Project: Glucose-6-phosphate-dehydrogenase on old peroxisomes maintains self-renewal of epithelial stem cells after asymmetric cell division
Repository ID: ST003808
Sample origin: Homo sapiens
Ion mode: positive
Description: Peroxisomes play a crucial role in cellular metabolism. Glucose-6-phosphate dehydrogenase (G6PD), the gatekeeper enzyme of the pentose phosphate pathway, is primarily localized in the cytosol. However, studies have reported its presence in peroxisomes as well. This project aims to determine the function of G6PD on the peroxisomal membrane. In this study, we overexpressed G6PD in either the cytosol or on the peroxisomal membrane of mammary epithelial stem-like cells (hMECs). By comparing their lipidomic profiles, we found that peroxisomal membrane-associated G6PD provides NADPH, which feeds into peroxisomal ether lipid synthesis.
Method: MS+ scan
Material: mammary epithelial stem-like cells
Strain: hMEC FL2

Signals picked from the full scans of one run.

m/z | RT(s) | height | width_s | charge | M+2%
878.800 | 1318 | 2.1e5 | 12 | - | -
930.800 | 1320 | 1.0e5 | 8 | - | -
906.800 | 1330 | 1.1e5 | 10 | 1 | -
932.800 | 1330 | 5.9e4 | 10 | - | -
880.800 | 1332 | 6.3e4 | 12 | - | -
961.900 | 1340 | 3.7e4 | 6 | - | -
988.900 | 1351 | 6.1e4 | 10 | 1 | -
962.800 | 1351 | 2.3e4 | 10 | - | -
990.900 | 1363 | 1.4e4 | 12 | - | -
413.200 | 1410 | 2.8e3 | 14 | - | -
431.000 | 1416 | 2.0e3 | 16 | - | -
400.200 | 1422 | 1.7e3 | 12 | - | -
413.200 | 1438 | 2.3e3 | 14 | - | -
472.400 | 1442 | 2.1e3 | 18 | - | -
427.200 | 1454 | 2.1e3 | 18 | - | -
402.200 | 1458 | 1.8e3 | 26 | - | -
419.200 | 1477 | 2.1e3 | 22 | - | -
553.400 | 1503 | 1.8e3 | 12 | - | -
427.200 | 1511 | 2.0e3 | 37 | - | -
430.400 | 1515 | 4.6e3 | 45 | - | -
431.000 | 1519 | 2.7e3 | 14 | - | -
413.200 | 1526 | 3.1e3 | 20 | - | -
402.100 | 1540 | 1.8e3 | 22 | - | -
408.200 | 1540 | 1.2e3 | 22 | - | -
427.200 | 1552 | 2.4e3 | 18 | - | -
450.400 | 1554 | 1.9e3 | 16 | - | -
416.200 | 1580 | 1.5e3 | 10 | - | -
498.800 | 1591 | 2.9e3 | 18 | - | -
634.800 | 1595 | 2.6e3 | 16 | - | -
457.900 | 1599 | 1.6e3 | 10 | - | -
409.200 | 1601 | 3.3e3 | 22 | - | -
413.200 | 1619 | 1.5e3 | 41 | - | -
404.100 | 1646 | 1.1e3 | 28 | - | -
406.200 | 1656 | 7.0e2 | 14 | - | -
430.200 | 1658 | 2.1e3 | 16 | - | -
431.200 | 1662 | 1.2e3 | 12 | - | -
450.200 | 1666 | 9.7e2 | 12 | - | -
413.100 | 1668 | 1.3e3 | 28 | - | -
409.200 | 1668 | 1.2e3 | 20 | - | -
432.200 | 1668 | 8.8e2 | 14 | - | -
